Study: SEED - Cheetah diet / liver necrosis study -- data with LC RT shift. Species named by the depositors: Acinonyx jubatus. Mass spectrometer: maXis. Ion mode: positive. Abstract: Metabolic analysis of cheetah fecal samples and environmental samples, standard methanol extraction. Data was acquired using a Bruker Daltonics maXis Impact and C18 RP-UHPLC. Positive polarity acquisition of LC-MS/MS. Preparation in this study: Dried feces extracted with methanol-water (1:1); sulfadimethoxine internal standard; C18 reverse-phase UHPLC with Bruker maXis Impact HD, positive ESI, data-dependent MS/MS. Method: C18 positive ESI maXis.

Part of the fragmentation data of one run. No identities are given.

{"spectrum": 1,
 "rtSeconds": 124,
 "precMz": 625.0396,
 "x": [331.955, 351.961, 393.970, 413.977, 415.975, 455.986, 475.994, 477.990, 540.006, 541.009, 558.018, 622.029, 623.031],
 "I": [14, 11, 23, 14, 14, 20, 26, 50, 109, 16, 36, 999, 184]}

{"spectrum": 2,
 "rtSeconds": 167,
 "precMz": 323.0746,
 "x": [114.103, 122.096, 125.023, 127.039, 139.042, 143.041, 153.020, 164.143],
 "I": [117, 69, 131, 130, 54, 67, 999, 51]}

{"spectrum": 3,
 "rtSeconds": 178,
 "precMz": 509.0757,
 "x": [125.022, 127.040, 139.039, 153.019, 154.020, 169.017, 171.029, 176.984, 187.031, 190.964, 194.995, 208.975, 213.007, 219.018, 226.986, 244.994, 263.012, 339.035, 347.009, 365.018, 401.040, 503.053],
 "I": [41, 175, 45, 999, 72, 60, 134, 48, 67, 105, 70, 127, 70, 44, 139, 65, 96, 41, 68, 148, 82, 46]}

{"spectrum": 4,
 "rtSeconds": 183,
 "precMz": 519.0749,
 "x": [153.018, 154.022, 163.039, 174.999, 179.032, 190.968, 197.040, 208.978, 226.990, 331.044, 348.118, 349.055, 350.058, 367.063, 383.034, 473.062, 501.065, 502.071, 519.076],
 "I": [541, 61, 64, 56, 32, 59, 53, 56, 45, 56, 34, 193, 32, 226, 42, 49, 125, 29, 999]}

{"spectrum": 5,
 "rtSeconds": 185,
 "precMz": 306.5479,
 "x": [84.081, 124.990, 125.024, 141.025, 143.003, 143.035, 153.019, 154.022, 155.023, 161.014, 166.999, 169.132, 190.965, 194.996, 203.021, 208.975, 215.139, 216.140, 226.986, 243.171, 244.996, 263.007],
 "I": [37, 134, 56, 25, 56, 57, 999, 75, 20, 25, 28, 33, 57, 28, 22, 99, 109, 31, 142, 61, 87, 106]}

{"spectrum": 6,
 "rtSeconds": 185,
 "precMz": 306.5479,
 "x": [79.018, 84.081, 124.990, 125.023, 136.063, 143.000, 143.033, 153.018, 154.022, 167.004, 169.133, 185.015, 190.966, 191.969, 208.977, 213.007, 215.138, 226.985, 243.169, 244.997, 263.008, 277.000],
 "I": [30, 126, 75, 83, 28, 113, 53, 999, 52, 39, 99, 37, 60, 32, 175, 31, 165, 165, 79, 121, 132, 29]}

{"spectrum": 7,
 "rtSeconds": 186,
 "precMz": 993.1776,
 "x": [153.019, 154.023, 175.119, 309.060, 327.070, 369.118, 370.116, 371.168, 372.174, 373.168, 479.080, 480.088, 644.010, 781.579],
 "I": [999, 175, 56, 211, 164, 277, 95, 799, 172, 54, 526, 80, 95, 57]}

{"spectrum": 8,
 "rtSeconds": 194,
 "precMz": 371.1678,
 "x": [139.037, 145.025, 153.017, 153.053, 159.082, 160.992, 163.037, 165.053, 205.052, 209.012, 229.050, 247.058, 369.149, 371.165],
 "I": [140, 55, 175, 48, 59, 133, 115, 81, 49, 54, 51, 53, 513, 999]}

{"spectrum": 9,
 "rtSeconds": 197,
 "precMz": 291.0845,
 "x": [91.056, 111.045, 119.049, 123.043, 124.048, 127.038, 133.064, 135.043, 137.063, 139.038, 140.042, 143.048, 147.043, 148.048, 153.020, 161.059, 163.039, 165.055, 177.054, 179.070, 189.053, 207.064],
 "I": [21, 38, 70, 539, 32, 24, 23, 21, 21, 999, 69, 55, 285, 37, 33, 185, 32, 91, 27, 57, 48, 104]}

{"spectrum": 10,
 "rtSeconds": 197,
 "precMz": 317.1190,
 "x": [86.097, 109.029, 115.039, 125.025, 139.037, 143.035, 153.017, 154.020, 155.067, 159.059, 185.041, 216.122, 263.004, 299.108, 317.118],
 "I": [35, 42, 33, 62, 48, 40, 911, 73, 35, 30, 48, 39, 39, 28, 999]}

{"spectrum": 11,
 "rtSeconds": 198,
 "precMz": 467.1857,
 "x": [97.027, 123.042, 125.021, 127.037, 139.040, 149.022, 151.038, 153.018, 154.019, 167.072, 171.029, 231.062, 255.049, 259.059, 287.124, 301.053, 303.085, 305.062, 317.119, 449.178, 450.182, 467.185],
 "I": [23, 20, 37, 55, 37, 38, 20, 896, 38, 22, 24, 66, 20, 147, 21, 43, 31, 36, 27, 65, 27, 999]}

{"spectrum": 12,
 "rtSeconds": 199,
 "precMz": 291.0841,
 "x": [91.052, 98.976, 111.042, 119.048, 123.043, 135.044, 137.023, 139.037, 140.043, 143.050, 147.043, 148.050, 153.020, 154.021, 161.058, 179.036, 179.071, 190.964, 207.064, 211.083, 214.111, 289.113],
 "I": [58, 71, 90, 122, 376, 49, 61, 999, 90, 57, 253, 51, 207, 44, 169, 50, 109, 46, 126, 61, 46, 74]}

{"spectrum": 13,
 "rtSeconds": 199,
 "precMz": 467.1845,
 "x": [95.085, 97.028, 110.069, 121.101, 153.017, 154.021, 167.069, 201.006, 226.983, 239.025, 259.058, 287.052, 305.067, 317.118, 467.182],
 "I": [36, 70, 43, 40, 999, 201, 36, 39, 35, 43, 116, 50, 36, 42, 183]}

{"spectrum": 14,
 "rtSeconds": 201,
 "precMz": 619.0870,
 "x": [153.017, 154.021, 269.933, 289.939, 290.923, 329.955, 331.951, 351.957, 352.939, 373.959, 391.974, 393.967, 395.962, 413.972, 415.968, 455.984, 457.983, 475.991, 477.986, 540.002, 541.003, 558.011],
 "I": [762, 89, 44, 76, 49, 43, 82, 74, 39, 58, 40, 237, 43, 141, 155, 220, 52, 226, 348, 999, 102, 433]}

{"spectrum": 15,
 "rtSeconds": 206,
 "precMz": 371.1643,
 "x": [153.017, 171.097, 201.034, 203.049, 209.041, 225.041, 241.047, 271.075, 369.152, 371.163],
 "I": [116, 68, 42, 64, 40, 36, 35, 93, 59, 999]}

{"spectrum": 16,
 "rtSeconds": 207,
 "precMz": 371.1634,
 "x": [153.017, 171.099, 178.025, 185.041, 187.100, 201.005, 203.049, 205.024, 209.042, 211.032, 369.144, 371.164],
 "I": [136, 86, 46, 58, 44, 51, 68, 73, 158, 67, 204, 999]}

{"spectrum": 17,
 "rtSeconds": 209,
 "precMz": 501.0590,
 "x": [139.035, 143.033, 153.017, 154.022, 171.025, 171.101, 174.998, 176.984, 190.964, 194.993, 208.973, 226.984, 231.012, 244.996, 263.006, 263.069, 309.058, 331.041, 332.039, 347.003, 365.015, 501.057],
 "I": [34, 43, 999, 93, 54, 38, 153, 32, 49, 61, 60, 112, 30, 88, 77, 70, 119, 186, 65, 41, 64, 491]}

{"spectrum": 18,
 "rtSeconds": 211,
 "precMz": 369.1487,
 "x": [120.079, 153.017, 185.039, 190.961, 203.048, 207.096, 217.083, 226.986, 239.064, 367.128, 369.148],
 "I": [84, 799, 498, 110, 116, 138, 113, 100, 112, 121, 999]}

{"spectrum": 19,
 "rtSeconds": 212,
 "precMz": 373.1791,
 "x": [109.063, 123.041, 153.017, 177.053, 179.038, 201.058, 203.049, 205.047, 211.128, 249.083, 309.111, 371.163, 373.180],
 "I": [22, 36, 43, 27, 18, 19, 40, 36, 20, 19, 19, 207, 999]}

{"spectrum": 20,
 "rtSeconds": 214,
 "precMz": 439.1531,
 "x": [85.028, 91.050, 97.031, 109.027, 127.038, 129.053, 153.017, 154.025, 171.027, 181.047, 181.084, 194.998, 208.974, 226.984, 231.017, 244.995, 263.008, 271.054, 293.100, 297.056, 437.135, 439.153],
 "I": [26, 23, 23, 42, 50, 159, 999, 38, 67, 23, 119, 26, 28, 26, 18, 33, 35, 23, 55, 78, 47, 750]}

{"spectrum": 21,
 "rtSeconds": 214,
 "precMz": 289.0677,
 "x": [98.974, 107.048, 127.038, 143.033, 146.973, 149.025, 151.005, 153.017, 160.989, 164.984, 167.066, 170.020, 199.040, 201.004, 208.974, 215.068, 217.047, 227.030, 243.985, 244.995, 262.998, 273.031],
 "I": [111, 54, 77, 80, 79, 111, 64, 999, 56, 47, 82, 49, 61, 65, 62, 61, 52, 47, 57, 132, 50, 61]}

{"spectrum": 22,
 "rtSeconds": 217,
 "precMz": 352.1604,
 "x": [98.974, 107.086, 109.100, 120.079, 135.113, 140.984, 143.004, 153.019, 158.995, 169.121, 170.995, 187.080, 191.001, 203.071, 219.017, 237.031, 244.091, 261.027, 269.103],
 "I": [528, 816, 271, 503, 630, 376, 422, 348, 999, 352, 426, 697, 327, 338, 520, 398, 310, 274, 376]}

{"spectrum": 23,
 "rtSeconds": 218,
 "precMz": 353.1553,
 "x": [93.071, 98.973, 107.085, 109.099, 116.985, 135.115, 151.107, 158.995, 161.011, 169.121, 171.000, 177.005, 178.073, 187.078, 189.005, 194.064, 201.006, 203.071, 219.015, 237.030, 261.030, 353.154],
 "I": [63, 48, 35, 29, 40, 50, 29, 196, 39, 46, 65, 35, 54, 31, 50, 40, 60, 46, 82, 45, 29, 999]}

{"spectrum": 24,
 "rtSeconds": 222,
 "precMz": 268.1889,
 "x": [84.959, 91.053, 98.976, 107.085, 110.095, 122.095, 123.100, 151.115, 153.017, 158.995, 160.991, 164.143, 166.156, 168.101, 169.104, 173.056, 177.002, 210.147, 211.149, 220.172, 268.186],
 "I": [38, 49, 74, 54, 40, 820, 200, 39, 49, 40, 71, 317, 45, 999, 66, 46, 46, 492, 92, 94, 74]}

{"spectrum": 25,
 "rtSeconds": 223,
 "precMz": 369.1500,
 "x": [85.029, 91.055, 110.977, 121.105, 123.119, 153.018, 185.041, 189.088, 203.056, 207.098, 208.103, 209.043, 209.113, 219.019, 223.062, 237.022, 241.073, 242.075, 259.082, 271.083, 326.201, 369.149],
 "I": [38, 27, 27, 25, 57, 28, 449, 33, 42, 999, 88, 25, 35, 24, 42, 23, 32, 24, 24, 25, 21, 198]}

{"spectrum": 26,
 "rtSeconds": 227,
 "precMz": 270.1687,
 "x": [83.084, 84.045, 98.974, 106.064, 114.054, 122.097, 124.076, 126.054, 130.049, 134.060, 150.091, 152.070, 153.018, 153.074, 166.120, 168.101, 170.080, 171.083, 194.114, 212.127, 213.130, 243.088],
 "I": [16, 23, 17, 46, 12, 13, 55, 16, 223, 16, 12, 53, 29, 16, 33, 127, 90, 11, 13, 999, 78, 13]}

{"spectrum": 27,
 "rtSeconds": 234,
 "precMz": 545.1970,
 "x": [153.021, 201.010, 285.109, 303.049, 340.994, 359.010, 377.018, 383.143, 395.031, 545.198],
 "I": [71, 44, 54, 296, 77, 74, 94, 85, 104, 999]}

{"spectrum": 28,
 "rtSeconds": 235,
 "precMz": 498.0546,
 "x": [123.046, 153.018, 169.123, 199.018, 247.066, 303.049, 304.054, 305.051, 325.032, 326.039, 340.997, 341.999, 359.005, 360.005, 377.018, 378.023, 395.028, 396.030, 401.015, 419.027, 420.036, 455.032],
 "I": [19, 24, 20, 32, 14, 999, 154, 28, 188, 36, 182, 29, 147, 39, 353, 63, 237, 57, 24, 35, 15, 16]}

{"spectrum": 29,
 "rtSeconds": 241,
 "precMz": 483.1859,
 "x": [97.028, 121.102, 123.116, 124.121, 125.023, 127.039, 139.111, 151.110, 153.019, 153.127, 154.023, 169.122, 170.127, 171.029, 190.966, 208.975, 245.000, 295.156, 297.063, 303.051, 304.053, 315.073],
 "I": [35, 27, 116, 37, 24, 39, 24, 63, 999, 48, 59, 465, 41, 65, 84, 69, 22, 36, 41, 25, 64, 23]}

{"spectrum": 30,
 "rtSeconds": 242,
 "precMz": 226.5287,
 "x": [97.028, 110.976, 124.992, 125.025, 153.018, 162.970, 163.974, 180.984, 190.968, 198.993, 208.975, 209.977],
 "I": [47, 63, 55, 122, 999, 128, 52, 45, 324, 63, 363, 90]}

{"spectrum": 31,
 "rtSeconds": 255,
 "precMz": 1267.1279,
 "x": [153.019, 305.028, 327.013, 345.022, 453.044, 471.057, 479.021, 605.053, 623.064, 624.066, 639.024, 775.077, 776.075, 793.089, 794.086, 945.099, 946.100, 947.105, 1097.107, 1098.116, 1099.116, 1267.134],
 "I": [999, 391, 150, 113, 150, 454, 115, 111, 600, 195, 86, 254, 126, 330, 129, 567, 253, 142, 702, 446, 151, 308]}

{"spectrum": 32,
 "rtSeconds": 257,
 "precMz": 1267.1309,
 "x": [153.018, 175.004, 305.030, 327.014, 345.025, 431.061, 453.045, 471.054, 623.059, 624.073, 625.074, 644.000, 775.081, 776.074, 793.090, 794.080, 945.099, 946.096, 1097.115, 1098.107, 1099.107, 1267.136],
 "I": [999, 106, 602, 168, 123, 103, 198, 474, 289, 176, 106, 99, 330, 108, 386, 145, 513, 318, 632, 505, 134, 356]}

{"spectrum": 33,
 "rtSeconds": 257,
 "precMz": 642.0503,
 "x": [129.101, 153.018, 154.019, 163.041, 190.964, 208.977, 335.013, 342.978, 360.987, 487.022, 505.025, 639.020],
 "I": [44, 999, 74, 67, 53, 52, 48, 121, 128, 77, 53, 72]}

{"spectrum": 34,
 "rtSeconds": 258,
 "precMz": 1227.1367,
 "x": [127.041, 153.019, 154.022, 155.028, 233.045, 243.030, 261.039, 279.048, 305.029, 306.032, 307.033, 431.061, 457.039, 458.044, 583.076, 609.056, 1075.136, 1076.132, 1227.133],
 "I": [11, 999, 74, 12, 20, 16, 41, 27, 613, 55, 17, 46, 124, 19, 13, 12, 16, 14, 69]}

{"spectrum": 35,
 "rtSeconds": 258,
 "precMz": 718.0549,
 "x": [153.018, 154.021, 190.963, 208.973, 226.984, 305.027, 328.986, 342.977, 360.989, 361.992, 378.992, 469.012, 470.014, 487.020, 494.983, 505.028, 530.998, 639.031, 640.018, 657.045, 658.046, 675.051],
 "I": [999, 50, 83, 48, 29, 53, 37, 120, 182, 38, 24, 38, 26, 113, 27, 68, 29, 59, 42, 72, 29, 30]}

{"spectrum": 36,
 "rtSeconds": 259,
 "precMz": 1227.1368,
 "x": [153.018, 154.022, 233.046, 261.040, 279.052, 305.029, 306.032, 307.031, 431.062, 432.067, 457.039, 458.045, 459.049, 583.072, 584.066, 609.048, 610.052, 923.106, 1075.117, 1227.140],
 "I": [999, 70, 25, 73, 39, 599, 96, 16, 40, 18, 137, 24, 11, 11, 10, 22, 10, 14, 19, 55]}

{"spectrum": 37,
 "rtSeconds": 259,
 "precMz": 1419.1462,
 "x": [153.019, 301.036, 305.029, 306.031, 327.011, 471.056, 472.057, 479.024, 623.067, 624.074, 775.076, 776.082, 794.097, 927.091, 945.108, 946.109, 1097.108, 1098.117, 1099.105, 1249.121, 1250.125, 1419.144],
 "I": [999, 126, 688, 155, 166, 247, 123, 257, 519, 155, 317, 187, 123, 149, 219, 138, 433, 190, 129, 491, 251, 169]}

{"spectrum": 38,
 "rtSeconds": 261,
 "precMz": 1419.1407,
 "x": [153.019, 301.034, 305.027, 327.014, 453.047, 457.041, 471.051, 479.021, 623.070, 624.073, 775.076, 776.080, 793.091, 927.076, 928.090, 945.100, 946.119, 1097.108, 1098.108, 1249.115, 1250.115, 1419.134],
 "I": [999, 96, 504, 150, 106, 127, 220, 237, 366, 166, 358, 93, 99, 158, 100, 312, 178, 376, 162, 400, 242, 291]}

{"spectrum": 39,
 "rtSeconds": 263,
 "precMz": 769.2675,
 "x": [129.104, 153.019, 190.965, 351.108, 365.124, 607.218, 769.269],
 "I": [66, 571, 61, 54, 134, 132, 999]}

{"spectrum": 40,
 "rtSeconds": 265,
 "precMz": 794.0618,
 "x": [153.018, 154.025, 167.070, 303.088, 305.028, 316.991, 328.987, 342.973, 360.987, 488.022, 513.007, 637.231, 657.038, 739.259],
 "I": [999, 114, 42, 47, 68, 38, 45, 53, 90, 39, 48, 65, 49, 35]}

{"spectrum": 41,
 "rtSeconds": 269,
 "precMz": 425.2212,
 "x": [84.960, 102.968, 107.084, 111.081, 135.117, 153.019, 173.012, 203.054, 207.070, 219.072, 237.081, 238.085, 239.089, 245.105, 255.090, 256.095, 257.096, 259.088, 273.102, 274.105, 291.112, 423.233],
 "I": [343, 33, 27, 23, 64, 31, 25, 39, 41, 59, 597, 84, 26, 33, 999, 167, 30, 41, 931, 77, 79, 45]}

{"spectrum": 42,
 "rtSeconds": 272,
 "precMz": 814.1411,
 "x": [129.103, 153.018, 192.108, 193.123, 389.181, 518.988, 639.021, 644.010, 645.006],
 "I": [74, 351, 56, 304, 57, 52, 54, 999, 183]}

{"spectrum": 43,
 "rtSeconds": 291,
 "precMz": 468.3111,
 "x": [94.069, 134.095, 147.118, 150.090, 168.101, 169.105, 226.982, 394.269, 468.309],
 "I": [67, 107, 67, 124, 418, 56, 62, 53, 999]}

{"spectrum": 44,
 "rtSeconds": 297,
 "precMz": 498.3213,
 "x": [109.099, 119.051, 135.118, 149.097, 173.096, 199.150, 241.157, 311.151, 388.266, 406.273, 407.280, 424.286, 425.287, 434.299, 462.304, 463.298, 464.314, 480.314, 481.319, 482.317, 498.321],
 "I": [19, 20, 23, 23, 22, 18, 20, 22, 26, 159, 57, 243, 65, 20, 107, 21, 32, 113, 38, 27, 999]}

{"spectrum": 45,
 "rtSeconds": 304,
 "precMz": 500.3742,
 "x": [78.043, 138.091, 203.180, 211.150, 212.128, 213.131, 214.137, 243.091, 295.153, 313.206, 424.286, 466.330, 467.330, 484.338, 498.327, 500.373],
 "I": [8, 26, 7, 8, 721, 110, 16, 11, 8, 7, 9, 35, 14, 39, 14, 999]}

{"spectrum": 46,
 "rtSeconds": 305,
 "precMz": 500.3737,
 "x": [93.070, 123.044, 157.101, 203.174, 210.115, 212.129, 213.131, 244.964, 282.113, 441.241, 485.340, 497.258, 498.313, 498.354, 500.373],
 "I": [12, 12, 15, 20, 23, 828, 86, 11, 11, 13, 15, 11, 15, 17, 999]}

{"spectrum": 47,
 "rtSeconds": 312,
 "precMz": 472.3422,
 "x": [110.061, 122.097, 166.086, 182.118, 184.097, 185.100, 221.165, 257.190, 267.213, 268.216, 285.222, 350.247, 378.279, 396.290, 397.295, 398.303, 399.314, 452.315, 454.330, 455.334, 470.327, 472.342],
 "I": [19, 49, 102, 89, 799, 84, 20, 20, 70, 28, 26, 22, 29, 215, 69, 48, 19, 73, 225, 90, 999, 300]}

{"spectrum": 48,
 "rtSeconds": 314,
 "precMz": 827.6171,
 "x": [129.104, 377.068, 403.047, 539.098, 540.106, 541.109, 577.048, 578.051, 595.056, 596.054, 613.065, 614.030, 631.071, 645.025],
 "I": [28, 25, 31, 999, 326, 95, 152, 47, 267, 76, 91, 38, 29, 30]}

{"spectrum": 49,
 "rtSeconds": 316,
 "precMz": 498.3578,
 "x": [138.092, 212.129, 213.132, 498.358],
 "I": [22, 791, 98, 999]}

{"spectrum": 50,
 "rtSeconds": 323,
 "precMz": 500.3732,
 "x": [138.090, 210.114, 212.128, 213.132, 214.132, 261.183, 262.185, 408.288, 409.272, 440.353, 441.354, 482.327, 483.328, 484.341, 497.346, 498.357, 500.373],
 "I": [14, 14, 999, 129, 15, 47, 11, 16, 14, 29, 13, 35, 12, 15, 18, 112, 943]}

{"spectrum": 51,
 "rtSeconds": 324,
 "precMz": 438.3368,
 "x": [150.090, 422.344, 438.337],
 "I": [18, 16, 999]}

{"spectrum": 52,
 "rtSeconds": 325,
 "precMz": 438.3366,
 "x": [150.092, 191.103, 263.206, 287.115, 325.176, 394.308, 422.343, 423.345, 436.323, 438.336],
 "I": [12, 6, 5, 6, 5, 6, 26, 13, 8, 999]}

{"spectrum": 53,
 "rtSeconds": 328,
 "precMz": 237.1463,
 "x": [84.958, 91.055, 93.073, 94.068, 95.087, 105.068, 109.066, 133.103, 136.077, 136.111, 147.119, 148.076, 162.093, 178.122, 179.130],
 "I": [62, 105, 102, 50, 63, 152, 102, 70, 59, 240, 89, 179, 84, 999, 150]}

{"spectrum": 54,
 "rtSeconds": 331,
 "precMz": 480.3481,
 "x": [86.059, 133.103, 168.103, 178.160, 236.202, 277.229, 297.225, 390.277, 392.297, 393.304, 394.310, 395.315, 408.293, 409.300, 410.304, 464.317, 465.316, 466.332, 467.335, 477.344, 478.349, 480.348],
 "I": [33, 13, 15, 15, 14, 19, 9, 14, 95, 19, 99, 17, 31, 12, 41, 97, 40, 367, 47, 28, 41, 999]}

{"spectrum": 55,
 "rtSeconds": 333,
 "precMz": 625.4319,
 "x": [291.937, 331.955, 393.971, 413.976, 415.970, 455.987, 475.995, 477.989, 518.412, 522.395, 540.006, 541.009, 558.019, 566.386, 581.445, 582.444, 607.422, 622.028, 623.031, 625.433],
 "I": [10, 16, 30, 18, 21, 28, 21, 52, 15, 11, 119, 22, 32, 12, 17, 10, 16, 999, 232, 89]}

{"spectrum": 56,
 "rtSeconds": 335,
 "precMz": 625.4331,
 "x": [289.944, 291.938, 331.955, 351.961, 393.972, 413.976, 415.973, 455.989, 457.985, 475.996, 477.989, 540.006, 541.009, 558.017, 622.029, 623.031, 625.427],
 "I": [12, 10, 20, 12, 30, 19, 19, 28, 14, 31, 51, 115, 27, 52, 999, 240, 15]}

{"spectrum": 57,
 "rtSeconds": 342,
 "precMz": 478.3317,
 "x": [87.045, 192.103, 392.296, 393.299, 394.303, 478.332],
 "I": [8, 13, 115, 35, 5, 999]}

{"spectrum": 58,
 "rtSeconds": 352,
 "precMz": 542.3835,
 "x": [88.039, 135.118, 184.075, 185.075, 257.191, 403.044, 468.356, 470.329, 494.364, 495.367, 496.374, 497.383, 522.360, 524.370, 525.385, 527.360, 539.098, 539.299, 540.102, 540.299, 540.369, 542.384],
 "I": [20, 24, 59, 44, 23, 40, 23, 21, 92, 50, 135, 25, 49, 149, 50, 20, 74, 25, 39, 28, 999, 976]}

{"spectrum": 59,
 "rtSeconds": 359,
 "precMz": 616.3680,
 "x": [261.180, 269.939, 311.952, 393.967, 413.991, 415.977, 434.346, 477.989, 480.343, 506.366, 507.366, 524.336, 525.342, 526.344, 540.006, 552.369, 553.369, 554.379, 558.011, 613.396, 614.417, 616.367],
 "I": [36, 36, 45, 83, 47, 37, 44, 54, 112, 63, 48, 999, 351, 111, 240, 468, 241, 69, 87, 134, 75, 981]}

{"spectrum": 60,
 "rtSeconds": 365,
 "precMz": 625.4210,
 "x": [289.945, 331.957, 393.971, 413.978, 415.974, 455.987, 457.985, 475.993, 477.990, 540.005, 541.007, 558.017, 559.020, 622.029, 623.031, 625.422],
 "I": [15, 19, 32, 14, 15, 33, 11, 28, 64, 136, 28, 46, 12, 999, 226, 100]}

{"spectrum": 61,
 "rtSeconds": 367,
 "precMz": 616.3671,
 "x": [261.184, 341.162, 349.960, 379.180, 393.139, 415.974, 455.991, 475.994, 477.993, 480.355, 506.365, 524.337, 525.343, 526.346, 540.006, 552.369, 553.377, 554.373, 558.020, 598.347, 614.424, 616.366],
 "I": [48, 25, 24, 27, 30, 32, 33, 50, 62, 47, 81, 764, 232, 55, 173, 466, 146, 41, 40, 35, 31, 999]}

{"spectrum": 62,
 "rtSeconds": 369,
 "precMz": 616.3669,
 "x": [261.186, 289.941, 341.164, 393.971, 434.337, 455.991, 477.996, 480.347, 481.344, 506.365, 507.366, 524.337, 525.342, 526.344, 540.007, 552.368, 553.371, 554.373, 558.020, 598.347, 613.390, 616.366],
 "I": [30, 19, 18, 24, 17, 19, 27, 46, 19, 65, 29, 771, 267, 66, 77, 447, 191, 54, 39, 25, 28, 999]}

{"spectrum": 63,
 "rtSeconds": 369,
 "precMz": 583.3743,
 "x": [138.056, 154.088, 228.125, 245.189, 261.180, 343.226, 345.235, 480.346, 520.346, 522.356, 524.337, 525.342, 526.342, 537.370, 538.369, 540.367, 565.361, 566.358, 568.376, 580.380, 581.401, 583.374],
 "I": [15, 15, 12, 15, 15, 14, 16, 25, 13, 21, 392, 111, 27, 56, 26, 21, 20, 21, 13, 14, 19, 999]}
